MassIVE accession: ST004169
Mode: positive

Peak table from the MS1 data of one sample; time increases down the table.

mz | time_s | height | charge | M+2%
174.113 | 397 | 9.1e4 | - | -
170.118 | 397 | 8.4e4 | - | -
96.056 | 397 | 8.0e4 | - | -
102.055 | 397 | 7.7e4 | - | -
186.076 | 397 | 7.2e4 | - | -
84.058 | 397 | 7.1e4 | - | -
213.094 | 397 | 6.1e4 | - | -
181.014 | 397 | 5.1e4 | - | -
275.123 | 399 | 4.7e5 | - | -
262.151 | 399 | 2.6e5 | - | -
786.599 | 399 | 2.1e5 | - | -
261.786 | 399 | 2.0e5 | - | -
100.113 | 399 | 1.2e5 | - | -
300.779 | 399 | 1.1e5 | - | -
246.097 | 399 | 9.8e4 | - | -
194.997 | 399 | 9.7e4 | - | -
75.056 | 399 | 7.3e4 | - | -
147.113 | 399 | 6.9e4 | - | -
384.149 | 399 | 6.7e4 | - | -
201.098 | 399 | 6.4e4 | - | -
207.124 | 399 | 6.2e4 | - | -
133.134 | 399 | 5.0e4 | - | -
113.108 | 400 | 5.7e5 | - | -
105.068 | 400 | 5.6e5 | - | -
276.191 | 400 | 4.1e5 | - | -
127.050 | 400 | 2.9e5 | - | -
252.144 | 400 | 2.4e5 | - | -
309.129 | 400 | 2.2e5 | - | -
88.113 | 400 | 2.1e5 | - | -
145.097 | 400 | 1.4e5 | - | -
401.214 | 400 | 1.3e5 | - | -
140.107 | 400 | 1.1e5 | - | -
478.185 | 400 | 1.1e5 | - | -
102.092 | 400 | 8.5e4 | - | -
108.081 | 400 | 7.5e4 | - | -
79.030 | 400 | 5.2e4 | - | -
255.091 | 402 | 7.3e5 | - | -
294.118 | 402 | 3.0e5 | 1 | -
378.150 | 402 | 2.4e5 | - | -
320.170 | 402 | 1.9e5 | - | -
142.086 | 402 | 1.5e5 | - | -
265.111 | 402 | 1.3e5 | - | -
291.155 | 402 | 1.2e5 | - | -
260.171 | 402 | 1.1e5 | - | -
104.067 | 402 | 9.4e4 | - | -
272.124 | 402 | 8.7e4 | - | -
313.096 | 402 | 6.7e4 | - | -
156.101 | 402 | 4.3e4 | - | -
116.071 | 404 | 6.9e5 | - | -
282.100 | 404 | 4.8e5 | - | -
191.102 | 404 | 3.6e5 | - | -
89.035 | 404 | 3.2e5 | - | -
203.139 | 404 | 3.0e5 | - | -
192.087 | 404 | 2.7e5 | - | -
194.085 | 404 | 1.2e5 | - | -
239.248 | 404 | 9.5e4 | - | -
332.075 | 404 | 7.0e4 | - | -
388.172 | 404 | 5.7e4 | - | -
130.069 | 404 | 5.0e4 | - | -
349.117 | 406 | 2.8e5 | - | -
106.087 | 406 | 2.6e5 | - | -
219.097 | 406 | 2.0e5 | - | -
114.055 | 406 | 1.1e5 | - | -
216.123 | 406 | 4.9e4 | - | -
142.159 | 408 | 1.9e5 | - | -
175.084 | 408 | 1.9e5 | - | -
269.116 | 408 | 1.7e5 | - | -
214.118 | 408 | 1.5e5 | - | -
159.051 | 408 | 1.3e5 | - | -
234.133 | 408 | 1.2e5 | - | -
810.599 | 408 | 1.1e5 | - | -
784.582 | 408 | 1.1e5 | 1 | -
358.126 | 408 | 1.0e5 | - | -
810.131 | 408 | 8.5e4 | - | -
300.119 | 408 | 8.1e4 | - | -
130.050 | 408 | 6.5e4 | - | -
120.070 | 410 | 1.6e5 | - | -
161.092 | 410 | 1.5e5 | - | -
206.048 | 410 | 9.3e4 | - | -
173.092 | 410 | 4.1e4 | - | -
112.087 | 411 | 4.8e5 | - | -
156.067 | 411 | 3.1e5 | - | -
336.087 | 411 | 3.0e5 | - | -
156.234 | 411 | 1.7e5 | - | -
258.064 | 411 | 1.2e5 | - | -
110.067 | 411 | 9.0e4 | - | -
121.063 | 411 | 8.4e4 | - | -
120.102 | 411 | 7.1e4 | - | -
253.105 | 411 | 6.9e4 | - | -
136.112 | 411 | 6.4e4 | - | -
272.112 | 411 | 6.1e4 | - | -
321.139 | 411 | 4.6e4 | - | -
104.107 | 413 | 4.9e5 | - | -
344.146 | 413 | 4.3e5 | - | -
258.098 | 413 | 3.9e5 | - | -
284.106 | 413 | 3.5e5 | - | -
93.045 | 413 | 3.3e5 | - | -
124.999 | 413 | 2.8e5 | - | -
138.066 | 413 | 2.5e5 | - | -
178.059 | 413 | 2.2e5 | - | -
111.068 | 413 | 1.9e5 | - | -
219.134 | 413 | 1.2e5 | - | -
729.162 | 413 | 1.1e5 | - | -
156.070 | 415 | 6.5e5 | - | -
184.073 | 415 | 6.2e5 | - | -
156.082 | 415 | 5.9e5 | - | -
156.085 | 415 | 3.5e5 | - | -
259.108 | 415 | 2.8e5 | - | -
380.112 | 415 | 2.3e5 | - | -
280.091 | 415 | 2.1e5 | - | -
367.164 | 415 | 2.0e5 | - | -
176.092 | 415 | 2.0e5 | - | -
362.083 | 415 | 1.9e5 | - | -
157.133 | 415 | 1.7e5 | - | -
155.920 | 415 | 1.6e5 | - | -
166.026 | 415 | 1.2e5 | - | -
139.050 | 415 | 9.8e4 | - | -
123.081 | 415 | 9.3e4 | - | -
311.146 | 415 | 8.8e4 | - | -
515.212 | 417 | 5.1e5 | 1 | -
111.056 | 417 | 2.6e5 | - | -
98.984 | 417 | 1.5e5 | - | -
666.131 | 417 | 1.5e5 | - | -
469.198 | 417 | 1.3e5 | - | -
258.096 | 418 | 5.6e5 | - | -
104.107 | 418 | 5.6e5 | - | -
110.069 | 418 | 1.2e5 | - | -
324.148 | 418 | 1.1e5 | - | -
72.055 | 418 | 8.0e4 | - | -
291.131 | 420 | 5.2e5 | - | -
124.999 | 420 | 3.0e5 | - | -
131.956 | 420 | 2.4e5 | - | -
362.101 | 420 | 2.0e5 | - | -
132.094 | 422 | 2.5e5 | - | -
389.179 | 423 | 6.8e5 | - | -
132.093 | 423 | 3.4e5 | - | -
132.085 | 423 | 2.8e5 | - | -
249.156 | 423 | 1.9e5 | - | -
273.108 | 423 | 1.8e5 | - | -
139.018 | 423 | 1.8e5 | - | -
761.586 | 423 | 1.4e5 | - | -
94.062 | 425 | 3.7e5 | - | -
263.146 | 427 | 5.6e5 | - | -
132.199 | 427 | 4.7e5 | - | -
310.125 | 427 | 3.1e5 | - | -
154.134 | 427 | 2.9e5 | - | -
441.183 | 427 | 2.9e5 | - | -
343.164 | 427 | 2.6e5 | - | -
132.061 | 427 | 2.4e5 | - | -
132.060 | 427 | 2.4e5 | - | -
72.056 | 427 | 1.7e5 | - | -
345.078 | 427 | 1.4e5 | - | -
133.071 | 427 | 1.4e5 | - | -
132.083 | 429 | 7.3e5 | - | -
190.118 | 429 | 5.2e5 | - | -
252.077 | 429 | 2.2e5 | - | -
296.116 | 429 | 2.1e5 | - | -
115.050 | 429 | 1.7e5 | - | -
87.079 | 429 | 1.2e5 | - | -
231.093 | 431 | 6.1e5 | - | -
230.108 | 431 | 4.4e5 | - | -
291.118 | 431 | 3.3e5 | - | -
333.086 | 431 | 3.0e5 | - | -
170.058 | 431 | 2.9e5 | - | -
218.127 | 431 | 2.9e5 | - | -
312.139 | 431 | 1.5e5 | - | -
199.127 | 431 | 1.3e5 | - | -
162.076 | 431 | 1.2e5 | - | -
72.081 | 431 | 7.7e4 | - | -
248.095 | 433 | 3.7e5 | - | -
230.106 | 433 | 3.5e5 | - | -
130.063 | 433 | 2.9e5 | - | -
450.153 | 433 | 1.3e5 | - | -
215.069 | 435 | 4.9e5 | - | -
233.113 | 435 | 3.7e5 | - | -
465.098 | 435 | 2.9e5 | - | -
457.168 | 435 | 1.5e5 | - | -
147.081 | 436 | 5.0e5 | - | -
150.080 | 436 | 4.8e5 | - | -
605.139 | 436 | 4.7e5 | - | -
365.203 | 436 | 2.0e5 | - | -
126.014 | 436 | 1.9e5 | - | -
129.102 | 436 | 1.8e5 | - | -
84.081 | 436 | 1.5e5 | - | -
126.007 | 436 | 1.1e5 | - | -
130.045 | 438 | 5.2e5 | - | -
177.123 | 438 | 5.1e5 | - | -
126.028 | 438 | 3.7e5 | - | -
102.055 | 438 | 3.5e5 | - | -
173.083 | 438 | 2.9e5 | - | -
235.041 | 438 | 2.6e5 | - | -
543.174 | 438 | 2.5e5 | - | -
126.136 | 438 | 2.1e5 | - | -
147.220 | 438 | 1.4e5 | - | -
194.117 | 438 | 7.6e4 | - | -
897.164 | 440 | 4.3e5 | 1 | 47
147.068 | 440 | 3.8e5 | - | -
643.107 | 440 | 3.5e5 | - | -
397.105 | 440 | 2.8e5 | - | -
753.091 | 440 | 2.4e5 | - | -
